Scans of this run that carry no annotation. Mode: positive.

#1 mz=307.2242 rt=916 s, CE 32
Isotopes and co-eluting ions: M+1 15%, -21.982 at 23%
80.9475 (26), 84.9367 (10), 201.8641 (10), 202.8725 (21), 204.8740 (19), 206.8856 (10), 218.8677 (30), 220.8830 (41), 221.8797 (12), 222.8804 (26), 260.8422 (16), 265.1759 (30), 278.8483 (26), 307.2227 (999)

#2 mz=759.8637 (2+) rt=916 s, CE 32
291.8051 (62), 405.8747 (122), 435.9217 (111), 439.9163 (231), 453.9292 (98), 538.8690 (54), 584.9086 (72), 596.8962 (170), 597.8977 (84), 598.8912 (999), 599.8929 (293), 600.8938 (63), 757.8680 (188), 920.8411 (133)

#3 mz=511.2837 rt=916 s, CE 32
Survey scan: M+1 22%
80.9479 (32), 142.9386 (999), 142.9644 (36)

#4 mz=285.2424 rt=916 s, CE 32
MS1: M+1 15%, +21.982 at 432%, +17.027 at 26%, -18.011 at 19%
62.9800 (311), 77.0286 (252), 80.9479 (354), 81.0698 (455), 83.0855 (340), 84.9597 (999), 95.0860 (562), 99.0807 (252), 123.1177 (348), 218.8883 (361), 220.8638 (298), 238.8734 (661), 243.1941 (810), 249.8672 (258)

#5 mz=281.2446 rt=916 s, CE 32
57.0703 (81), 80.9478 (146), 84.9594 (89), 95.0856 (94), 99.0442 (77), 109.1018 (84), 165.0908 (109), 180.8894 (104), 208.8818 (118), 226.8926 (121), 238.8940 (65), 245.2227 (62), 250.1759 (138), 281.2487 (999)

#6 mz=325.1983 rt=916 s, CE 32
67.9347 (166), 80.9479 (351), 84.9378 (222), 201.8654 (182), 202.8741 (919), 203.8748 (146), 218.8687 (592), 220.8848 (999), 242.9056 (182), 278.9405 (267), 290.9626 (531), 296.9539 (742), 308.9736 (616), 314.9611 (413)

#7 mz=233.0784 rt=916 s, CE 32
56.9653 (64), 84.9598 (213), 99.0801 (100), 100.9913 (95), 155.0379 (284), 173.0485 (722), 187.0023 (63), 189.0176 (81), 191.0585 (148), 201.0448 (999), 205.0087 (105), 219.0274 (206), 219.0609 (85), 233.0776 (190)

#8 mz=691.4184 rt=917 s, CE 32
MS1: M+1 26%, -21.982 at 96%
80.9478 (69), 459.2861 (48), 691.4201 (999)

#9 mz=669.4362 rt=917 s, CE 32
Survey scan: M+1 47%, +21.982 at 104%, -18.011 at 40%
51.0126 (565), 80.9479 (841), 633.4157 (773), 651.4113 (999)

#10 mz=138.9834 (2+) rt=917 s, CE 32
150.5635 (999)

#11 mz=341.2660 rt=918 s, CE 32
57.0704 (45), 69.0696 (23), 71.0860 (26), 80.9482 (31), 95.0856 (31), 97.1024 (21), 302.7938 (27), 312.9355 (21), 341.2685 (999)

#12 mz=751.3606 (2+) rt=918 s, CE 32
146.9815 (209), 424.8752 (205), 437.9241 (211), 439.9130 (510), 532.8373 (158), 596.8934 (352), 598.8926 (999), 599.8785 (345), 626.5965 (264), 715.1821 (180), 757.8378 (228), 768.7385 (159), 784.5890 (171), 1245.9836 (156)

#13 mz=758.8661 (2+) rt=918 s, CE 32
405.8756 (132), 435.9199 (125), 437.9210 (108), 439.9153 (265), 453.9307 (121), 596.8973 (521), 597.9009 (133), 598.8914 (999), 599.8939 (355), 755.8740 (126), 758.8615 (171), 916.8335 (101), 917.8428 (163), 918.8453 (149)

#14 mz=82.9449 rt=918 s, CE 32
55.0545 (703), 56.0497 (999)

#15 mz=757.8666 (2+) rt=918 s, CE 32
405.8748 (143), 435.9183 (151), 439.9149 (294), 453.9305 (145), 594.9008 (191), 596.8942 (428), 597.9038 (148), 598.8922 (999), 599.8897 (280), 612.9001 (177), 757.8596 (413), 771.8755 (130), 916.8414 (413), 917.8416 (157)

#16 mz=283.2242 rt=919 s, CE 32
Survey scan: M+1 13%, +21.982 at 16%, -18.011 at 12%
57.0704 (646), 67.0548 (474), 69.0702 (709), 81.0703 (882), 83.0856 (634), 89.0598 (445), 95.0858 (999), 97.1019 (530), 109.1013 (782), 121.1014 (475), 135.1175 (586), 247.2443 (592), 251.1792 (584), 265.2521 (592)

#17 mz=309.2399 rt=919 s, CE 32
72.9375 (440), 80.9480 (289), 190.8736 (454), 191.8802 (244), 206.8703 (306), 207.8771 (188), 208.8843 (999), 209.8855 (157), 218.8711 (199), 221.1567 (174), 224.8796 (208), 236.8801 (264), 262.8953 (397), 294.9573 (389)

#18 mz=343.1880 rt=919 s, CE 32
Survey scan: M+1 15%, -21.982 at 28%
68.0994 (103), 80.9477 (142), 84.9596 (199), 100.1114 (107), 155.9134 (126), 229.1628 (111), 240.2342 (337), 283.2629 (999), 284.2672 (362), 294.9577 (216)

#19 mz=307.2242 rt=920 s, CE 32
51.9397 (207), 80.9478 (464), 84.9589 (315), 202.8731 (745), 203.8762 (391), 204.8737 (599), 206.8895 (399), 218.8678 (540), 220.8820 (999), 221.8849 (235), 222.8822 (541), 242.9022 (262), 244.9045 (210), 278.8520 (806)

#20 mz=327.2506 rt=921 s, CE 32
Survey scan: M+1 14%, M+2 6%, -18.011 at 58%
80.9477 (14), 98.9843 (102), 174.9927 (25), 313.2086 (6), 327.2510 (999)

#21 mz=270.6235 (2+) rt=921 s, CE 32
80.9475 (152), 136.9313 (217), 154.9428 (133), 183.9123 (168), 210.9334 (568), 218.8886 (126), 224.9522 (157), 228.9450 (181), 255.9714 (192), 257.0336 (142), 343.1928 (640), 479.1854 (999), 480.1914 (232), 497.1998 (155)

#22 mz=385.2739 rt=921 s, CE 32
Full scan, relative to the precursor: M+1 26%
67.0545 (406), 79.0544 (400), 81.0700 (297), 91.0544 (438), 93.0701 (419), 95.0856 (237), 105.0701 (290), 107.0857 (196), 117.0700 (175), 119.0859 (247), 131.0857 (228), 133.1015 (138), 145.1016 (136), 385.2783 (999)

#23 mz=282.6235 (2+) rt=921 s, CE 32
83.0854 (145), 89.0599 (111), 95.0857 (204), 97.1015 (106), 109.1013 (158), 135.1180 (146), 136.9307 (182), 154.9413 (137), 247.2426 (140), 250.1773 (687), 300.0636 (124), 367.1929 (554), 503.1895 (999), 504.1859 (210)

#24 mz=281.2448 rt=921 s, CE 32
57.0701 (53), 69.0707 (64), 81.0700 (79), 83.0859 (72), 95.0860 (108), 99.0445 (52), 109.1018 (80), 165.0924 (59), 180.8892 (87), 208.8839 (103), 226.8920 (70), 238.8952 (44), 263.2444 (45), 281.2482 (999)

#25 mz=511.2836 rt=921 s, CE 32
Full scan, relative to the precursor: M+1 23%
80.9478 (45), 142.9388 (999), 142.9651 (34), 511.2882 (66)

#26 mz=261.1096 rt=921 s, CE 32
135.0133 (869), 153.0243 (347), 214.9225 (520), 217.0406 (354), 219.8756 (275), 220.8849 (728), 247.0496 (999)

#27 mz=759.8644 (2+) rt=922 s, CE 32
291.8051 (64), 405.8748 (107), 435.9219 (105), 439.9164 (248), 453.9282 (109), 538.8714 (58), 584.8967 (68), 596.8965 (188), 597.9000 (84), 598.8913 (999), 599.8917 (317), 600.8889 (67), 757.8678 (204), 920.8381 (117)

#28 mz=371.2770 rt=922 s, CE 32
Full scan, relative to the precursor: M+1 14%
73.0470 (24), 91.0572 (16), 161.0298 (61), 202.8722 (16), 218.8667 (10), 220.8832 (11), 285.0089 (26), 304.9440 (22), 310.9337 (13), 311.2938 (9), 312.2982 (41), 322.9528 (17), 355.0705 (16), 371.2774 (999)

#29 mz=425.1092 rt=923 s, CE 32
59.9365 (37), 80.9482 (108), 194.9368 (39), 223.9020 (43), 281.1360 (115), 309.1318 (49), 365.1934 (494), 423.2518 (55), 425.1066 (999)

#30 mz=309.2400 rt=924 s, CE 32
55.9346 (180), 72.9370 (458), 80.9479 (403), 111.0428 (192), 190.8735 (403), 191.8804 (240), 206.8677 (356), 208.8833 (999), 218.8661 (212), 221.1538 (206), 224.8773 (197), 262.8920 (382), 277.2141 (214), 294.9534 (318)

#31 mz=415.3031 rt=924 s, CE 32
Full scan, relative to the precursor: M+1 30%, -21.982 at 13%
91.0544 (8), 123.0241 (18), 216.8923 (5), 415.3036 (999)

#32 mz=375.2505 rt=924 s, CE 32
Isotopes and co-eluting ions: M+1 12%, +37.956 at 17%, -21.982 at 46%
80.9476 (15), 84.9595 (10), 248.9133 (11), 249.1091 (11), 343.2173 (17), 361.2359 (15), 375.2509 (999)

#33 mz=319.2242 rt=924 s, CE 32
51.9404 (93), 67.9353 (124), 84.9380 (132), 201.8654 (183), 202.8733 (595), 203.8786 (147), 216.8922 (94), 218.8682 (706), 219.8729 (213), 220.8841 (999), 230.8699 (99), 234.8998 (113), 304.9401 (309), 319.2216 (876)

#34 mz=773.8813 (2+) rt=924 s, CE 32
435.9195 (153), 437.9179 (127), 439.9142 (463), 453.9183 (173), 584.9103 (232), 596.8945 (182), 598.8898 (999), 599.8953 (289), 612.8998 (221), 743.8779 (117), 757.8686 (383), 758.8597 (152), 916.8410 (265), 917.8327 (173)

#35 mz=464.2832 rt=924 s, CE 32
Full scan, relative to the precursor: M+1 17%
65.9327 (539), 80.9474 (999), 165.0537 (620), 453.9032 (756)

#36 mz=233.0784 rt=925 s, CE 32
84.9595 (174), 99.0810 (67), 100.9920 (77), 155.0381 (254), 173.0485 (783), 183.0355 (79), 187.0042 (59), 189.0188 (84), 191.0588 (147), 201.0449 (999), 205.0133 (100), 219.0295 (208), 219.0644 (61), 233.0751 (222)

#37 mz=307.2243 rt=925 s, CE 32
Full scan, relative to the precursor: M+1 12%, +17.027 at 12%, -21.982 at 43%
67.9340 (217), 80.9469 (428), 81.0690 (210), 95.0836 (200), 202.8714 (394), 203.8736 (272), 204.8706 (271), 206.8861 (269), 218.8638 (539), 220.8827 (999), 221.8768 (263), 222.8795 (524), 234.8936 (187), 278.8449 (488)

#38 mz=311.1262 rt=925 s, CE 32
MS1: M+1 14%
57.0701 (25), 80.9482 (27), 82.9446 (22), 95.0855 (23), 104.1065 (22), 142.9387 (617), 142.9646 (19), 184.0745 (20), 218.8674 (20), 225.0427 (44), 279.1250 (19), 311.1260 (999)

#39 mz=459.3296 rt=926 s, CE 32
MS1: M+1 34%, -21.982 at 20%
51.0337 (26), 51.0384 (16), 80.9479 (16), 167.1409 (11), 459.3311 (999)

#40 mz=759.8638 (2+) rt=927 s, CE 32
291.8053 (70), 405.8739 (123), 435.9208 (97), 439.9159 (264), 453.9281 (121), 538.8701 (64), 584.9041 (70), 596.8958 (173), 597.9004 (92), 598.8912 (999), 599.8927 (297), 600.8931 (70), 757.8658 (196), 920.8403 (105)

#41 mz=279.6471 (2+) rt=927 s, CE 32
95.0858 (87), 104.1073 (105), 129.5246 (127), 148.5320 (319), 149.0234 (999), 157.5388 (262), 184.0743 (152), 208.8840 (104), 217.0004 (140), 235.0105 (177), 265.0219 (111), 270.6441 (128), 279.6468 (460), 319.1932 (101)

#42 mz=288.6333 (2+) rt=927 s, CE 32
57.0703 (198), 70.0651 (135), 71.0857 (175), 72.0665 (70), 72.0767 (65), 85.1008 (81), 88.0759 (466), 102.0911 (63), 106.0865 (999), 232.1080 (53), 241.9903 (48), 270.2793 (192)

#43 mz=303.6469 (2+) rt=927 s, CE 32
86.0975 (198), 104.1074 (327), 129.5251 (205), 148.5331 (410), 157.5389 (320), 184.0743 (345), 200.8789 (251), 216.8742 (226), 218.8887 (226), 240.1006 (182), 274.8532 (232), 275.8496 (145), 303.6461 (999), 367.1916 (376)

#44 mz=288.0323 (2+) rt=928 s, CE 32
57.0703 (167), 70.0653 (109), 71.0857 (163), 72.0667 (75), 72.0768 (62), 85.1014 (106), 88.0759 (463), 102.0912 (59), 106.0864 (999), 270.2796 (199)

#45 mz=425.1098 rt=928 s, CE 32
80.9488 (50), 207.0639 (30), 281.1376 (86), 309.1355 (40), 365.1947 (347), 425.1070 (999)

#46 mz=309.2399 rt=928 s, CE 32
72.9374 (411), 80.9482 (352), 84.9381 (138), 109.1023 (135), 190.8732 (471), 206.8699 (357), 207.8741 (139), 208.8834 (999), 218.8688 (155), 221.1561 (151), 224.8804 (273), 236.8773 (223), 262.8965 (408), 294.9569 (385)

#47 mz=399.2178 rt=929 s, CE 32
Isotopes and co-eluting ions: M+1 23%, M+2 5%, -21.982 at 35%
57.0701 (31), 109.0257 (35), 159.0089 (630), 263.1945 (45), 287.0906 (42), 296.2950 (999), 313.1806 (497), 339.3273 (101), 399.2148 (769)

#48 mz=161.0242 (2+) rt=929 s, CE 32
84.9598 (270), 96.9379 (981), 97.0041 (116), 100.1122 (265), 102.9494 (91), 113.0191 (96), 114.9483 (363), 115.0149 (960), 127.0350 (373), 128.9233 (162), 128.9648 (176), 129.0305 (999), 132.9587 (230), 146.9741 (590)

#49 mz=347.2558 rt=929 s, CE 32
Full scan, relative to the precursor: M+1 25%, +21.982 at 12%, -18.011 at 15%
74.9270 (422), 80.9481 (508), 233.0684 (864), 301.1476 (469), 319.1537 (549), 329.2447 (999)

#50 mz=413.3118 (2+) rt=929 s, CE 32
80.9472 (139), 91.0548 (160), 162.9458 (155), 171.0053 (174), 180.9592 (207), 184.0740 (253), 189.0161 (320), 198.9676 (141), 234.6284 (109), 264.2667 (145), 301.1404 (999), 329.1701 (130), 404.3052 (677), 404.8059 (222)

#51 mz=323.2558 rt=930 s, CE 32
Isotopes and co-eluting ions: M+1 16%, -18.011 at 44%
72.9370 (82), 80.9480 (30), 84.9379 (35), 190.8730 (88), 191.8816 (34), 206.8686 (72), 207.8757 (36), 208.8838 (278), 218.8674 (77), 220.8859 (72), 224.8818 (41), 290.9258 (28), 308.9355 (173), 323.2579 (999)

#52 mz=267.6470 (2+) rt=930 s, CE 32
95.0855 (114), 106.9635 (115), 109.1014 (78), 129.5253 (98), 148.5328 (107), 157.5383 (95), 184.0741 (154), 220.9574 (81), 240.0986 (171), 285.1742 (999), 286.1794 (121), 295.1959 (92), 303.1848 (229), 313.2052 (201)

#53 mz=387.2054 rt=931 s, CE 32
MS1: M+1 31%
112.9911 (42), 267.1631 (321), 285.1737 (999), 299.1908 (64), 303.1842 (207), 341.1999 (182), 368.3896 (34), 387.2033 (179)

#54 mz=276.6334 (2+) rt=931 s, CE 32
57.0701 (134), 72.9374 (301), 179.1075 (94), 187.0974 (136), 190.8738 (289), 191.8824 (117), 206.8671 (144), 207.8761 (112), 208.8834 (670), 218.8671 (140), 224.8788 (90), 230.9172 (140), 235.1696 (999), 302.7810 (105)

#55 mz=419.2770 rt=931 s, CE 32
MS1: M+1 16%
107.0493 (313), 112.9909 (39), 131.0014 (34), 149.0597 (47), 267.1631 (379), 285.1738 (999), 285.2336 (36), 299.1895 (47), 303.1849 (216), 341.1995 (258), 387.2051 (498), 419.2772 (641)

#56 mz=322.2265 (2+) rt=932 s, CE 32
57.0703 (128), 71.0855 (111), 85.1012 (69), 95.0857 (84), 112.0281 (303), 131.0019 (286), 149.0126 (78), 217.1274 (459), 217.6294 (76), 223.0488 (170), 267.1628 (173), 285.1751 (224), 322.2278 (999), 359.2103 (251)

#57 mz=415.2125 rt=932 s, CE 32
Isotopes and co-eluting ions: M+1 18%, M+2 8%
80.9473 (19), 91.0535 (19), 97.0257 (25), 123.0229 (42), 204.9660 (32), 285.2429 (31), 415.2076 (999)

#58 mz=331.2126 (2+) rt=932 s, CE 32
57.0700 (307), 71.0857 (293), 95.0853 (270), 98.9844 (321), 109.1019 (151), 241.0218 (216), 267.1617 (289), 285.1749 (999), 285.2445 (232), 303.1862 (225), 359.1721 (187), 377.1831 (503), 378.1880 (139), 433.2104 (198)

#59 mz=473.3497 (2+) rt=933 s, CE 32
69.0439 (317), 80.9477 (999), 82.9452 (389), 150.6907 (242), 285.2396 (320), 291.3222 (258), 322.2251 (693), 641.2762 (258)

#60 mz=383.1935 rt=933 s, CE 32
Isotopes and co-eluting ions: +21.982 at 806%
80.9478 (999), 82.9450 (109), 117.9861 (100), 302.7894 (117)

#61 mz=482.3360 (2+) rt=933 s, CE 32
80.9475 (635), 203.8801 (394), 290.7908 (307), 291.8087 (357), 302.7980 (306), 303.8047 (525), 307.8054 (281), 319.8031 (341), 405.8694 (588), 419.8534 (963), 449.8958 (494), 450.8922 (335), 453.8879 (647), 467.9092 (999)

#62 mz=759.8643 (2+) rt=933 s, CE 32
291.8048 (56), 405.8746 (109), 435.9196 (94), 439.9162 (253), 453.9306 (112), 538.8684 (55), 584.8968 (73), 596.8975 (181), 597.9011 (77), 598.8916 (999), 599.8917 (299), 600.8963 (67), 757.8669 (185), 920.8354 (119)

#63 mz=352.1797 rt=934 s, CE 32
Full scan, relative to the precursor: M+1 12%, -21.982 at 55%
80.9476 (31), 203.8741 (47), 219.8691 (42), 221.8848 (42), 247.1100 (34), 261.1216 (76), 305.9424 (52), 323.9598 (75), 337.1566 (999), 352.1797 (819)

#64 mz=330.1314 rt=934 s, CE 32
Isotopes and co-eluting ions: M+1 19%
98.9847 (41), 237.1275 (323), 315.1746 (999)

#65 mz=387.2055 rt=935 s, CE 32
80.9477 (999), 82.9449 (355), 95.0850 (264), 267.1634 (428), 285.0080 (318), 285.1754 (848), 355.0722 (476)

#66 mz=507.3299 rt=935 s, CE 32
80.9475 (39), 84.8848 (19), 155.0699 (27), 179.8496 (23), 366.3061 (22), 507.3266 (999)

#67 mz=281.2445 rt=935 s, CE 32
57.0704 (177), 67.0544 (163), 80.9478 (176), 81.0702 (205), 95.0858 (240), 109.1014 (206), 121.1015 (162), 165.0924 (167), 180.8883 (201), 208.8833 (183), 215.9585 (227), 250.1779 (197), 271.9803 (175), 281.2480 (999)

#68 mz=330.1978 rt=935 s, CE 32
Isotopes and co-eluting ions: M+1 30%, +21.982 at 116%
80.9483 (181), 82.9451 (150), 98.0091 (62), 98.9843 (496), 106.0868 (73), 120.1057 (68), 214.8965 (88), 237.1290 (295), 315.1738 (999)

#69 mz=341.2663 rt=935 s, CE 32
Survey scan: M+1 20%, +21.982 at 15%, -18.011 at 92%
57.0700 (16), 71.0851 (23), 73.8926 (13), 80.9476 (22), 85.1011 (16), 100.1117 (13), 113.8874 (13), 301.3291 (17), 341.2663 (999)

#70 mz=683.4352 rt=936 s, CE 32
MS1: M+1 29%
75.9321 (39), 75.9405 (22), 80.9487 (26), 118.0206 (20), 171.0641 (36), 243.1246 (27), 264.2675 (18), 347.1648 (25), 597.3297 (69), 683.4356 (999)

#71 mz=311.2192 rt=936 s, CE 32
57.0704 (436), 73.0466 (575), 80.9481 (401), 81.0702 (465), 82.9452 (545), 84.9592 (367), 109.0989 (318), 113.9570 (354), 142.9390 (528), 225.0427 (999), 241.0379 (368), 296.9117 (346), 302.8151 (453)

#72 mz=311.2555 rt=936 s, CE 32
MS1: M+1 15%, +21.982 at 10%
69.0697 (369), 72.9370 (359), 73.0471 (548), 80.9485 (553), 107.0534 (383), 109.1020 (493), 142.9393 (394), 149.1338 (339), 218.1573 (331), 218.8681 (562), 225.0437 (999), 236.8770 (373), 241.0361 (426), 296.9187 (485)

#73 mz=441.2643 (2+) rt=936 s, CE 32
78.4966 (9), 80.9473 (25), 110.3080 (13), 199.7011 (11), 315.1532 (14), 398.9115 (11), 441.2688 (999), 859.5383 (104), 860.5379 (33)

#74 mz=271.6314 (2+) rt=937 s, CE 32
57.0699 (397), 71.0853 (624), 80.9480 (345), 105.0333 (405), 210.9739 (370), 211.9365 (399), 214.9114 (438), 218.8900 (695), 224.9517 (866), 238.9686 (428), 244.2612 (388), 257.0327 (839), 345.2159 (497), 481.1995 (999)

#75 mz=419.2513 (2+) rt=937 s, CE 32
71.0854 (51), 80.9480 (45), 85.1008 (41), 107.0492 (999), 121.0639 (31), 149.0598 (232), 167.0703 (34), 815.5123 (193), 816.5103 (58)

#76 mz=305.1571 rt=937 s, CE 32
51.9402 (72), 67.9350 (107), 201.8653 (140), 202.8737 (314), 203.8798 (102), 216.8884 (55), 218.8686 (351), 219.8740 (134), 220.8841 (511), 221.8847 (50), 234.9008 (68), 242.9054 (55), 290.9626 (145), 305.1579 (999)

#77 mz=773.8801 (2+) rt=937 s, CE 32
302.7959 (130), 405.8737 (125), 435.9189 (121), 439.9150 (510), 453.9265 (139), 584.9067 (226), 596.9028 (238), 598.8916 (999), 599.8870 (321), 612.8927 (203), 757.8685 (486), 758.8539 (141), 771.8694 (158), 916.8518 (309)

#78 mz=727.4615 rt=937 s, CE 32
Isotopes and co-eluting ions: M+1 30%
119.3708 (47), 295.9503 (46), 363.3565 (49), 727.4666 (999)

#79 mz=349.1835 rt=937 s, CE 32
80.9483 (27), 139.0134 (28), 140.1466 (20), 182.0359 (17), 200.8793 (23), 216.8730 (40), 218.8891 (20), 272.9810 (102), 302.9480 (18), 320.9580 (36), 335.1539 (39), 349.1816 (999)

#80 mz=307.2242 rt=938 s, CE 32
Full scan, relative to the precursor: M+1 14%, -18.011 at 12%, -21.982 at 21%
80.9470 (45), 202.8694 (110), 203.8681 (32), 204.8723 (44), 206.8858 (34), 216.8868 (31), 218.8646 (73), 219.8670 (39), 220.8829 (127), 221.8765 (62), 222.8801 (83), 242.8985 (32), 278.8462 (69), 307.2198 (999)

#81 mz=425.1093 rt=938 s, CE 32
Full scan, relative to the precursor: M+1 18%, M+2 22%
80.9480 (25), 281.1326 (29), 365.1939 (102), 402.2809 (15), 425.1074 (999)

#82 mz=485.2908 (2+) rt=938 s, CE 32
69.4750 (10), 80.9476 (25), 98.6247 (12), 127.3793 (10), 485.2909 (999), 583.5665 (14), 928.4842 (11), 947.5939 (107), 948.5917 (34)

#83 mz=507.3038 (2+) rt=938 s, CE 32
80.9478 (279), 82.9449 (167), 372.4162 (137), 480.2628 (171), 719.4720 (148), 991.6228 (999), 992.6166 (466)

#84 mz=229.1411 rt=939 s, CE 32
95.0862 (292), 136.9542 (582), 147.0825 (535), 152.9309 (271), 166.9474 (399), 182.9397 (646), 185.0277 (315), 196.9561 (999), 200.9522 (290), 214.9679 (692), 215.0424 (373), 215.1462 (328), 218.8679 (362), 219.8758 (259)

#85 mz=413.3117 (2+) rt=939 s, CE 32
86.0961 (176), 91.0541 (147), 103.3237 (72), 162.9456 (142), 171.0048 (180), 180.9576 (131), 184.0723 (227), 189.0148 (209), 198.9661 (87), 213.0693 (81), 264.2702 (119), 301.1410 (999), 404.3071 (478), 404.8089 (159)

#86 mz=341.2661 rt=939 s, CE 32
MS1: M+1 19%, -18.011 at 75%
57.0702 (60), 67.0547 (21), 71.0858 (51), 72.9170 (20), 81.0702 (21), 85.1006 (45), 95.0859 (31), 104.1067 (30), 109.1010 (26), 132.9595 (19), 208.9792 (22), 306.9457 (27), 309.1512 (24), 341.2680 (999)

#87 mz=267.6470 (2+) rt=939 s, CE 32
57.0701 (57), 86.0963 (67), 104.1071 (173), 112.9911 (180), 120.5191 (139), 129.5247 (261), 148.5323 (999), 157.5376 (665), 164.5453 (92), 184.0737 (297), 240.1000 (82), 258.6418 (246), 267.6471 (522), 313.2033 (79)

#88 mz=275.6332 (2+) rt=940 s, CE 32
57.0702 (316), 71.0855 (246), 85.1012 (202), 95.0856 (248), 104.1071 (341), 149.5487 (394), 156.0206 (167), 156.5194 (169), 184.0730 (165), 252.9562 (178), 256.0027 (999), 275.6341 (229), 312.0290 (391), 330.0381 (308)

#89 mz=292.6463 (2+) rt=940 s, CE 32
57.0702 (590), 71.0856 (494), 85.1011 (319), 95.0855 (466), 104.1071 (365), 150.0491 (243), 240.0998 (556), 256.0177 (722), 258.0031 (290), 276.1310 (264), 312.0254 (303), 314.0303 (999), 315.0300 (296), 332.0418 (290)

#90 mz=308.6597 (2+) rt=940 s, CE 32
57.0702 (252), 71.0856 (232), 85.1013 (166), 95.0856 (208), 109.1014 (132), 185.5314 (132), 239.2378 (149), 240.0997 (373), 256.0246 (478), 258.0040 (167), 276.6332 (165), 312.0154 (128), 314.0298 (999), 332.0407 (241)

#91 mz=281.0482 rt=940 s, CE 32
57.0702 (869), 69.0704 (524), 81.0706 (636), 83.0852 (453), 85.0291 (561), 95.0861 (999), 104.1076 (805), 109.1014 (987), 121.1022 (570), 165.0904 (691), 180.8876 (536), 208.8846 (639), 226.8917 (698), 245.2286 (550)

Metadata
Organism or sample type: Homo sapiens
Acquired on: Thermo Q Exactive HF-X Orbitrap
This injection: birth outcome: Live birth; clinical group: low semen quality; material: seminal plasma; seminal quality: LSQ
Data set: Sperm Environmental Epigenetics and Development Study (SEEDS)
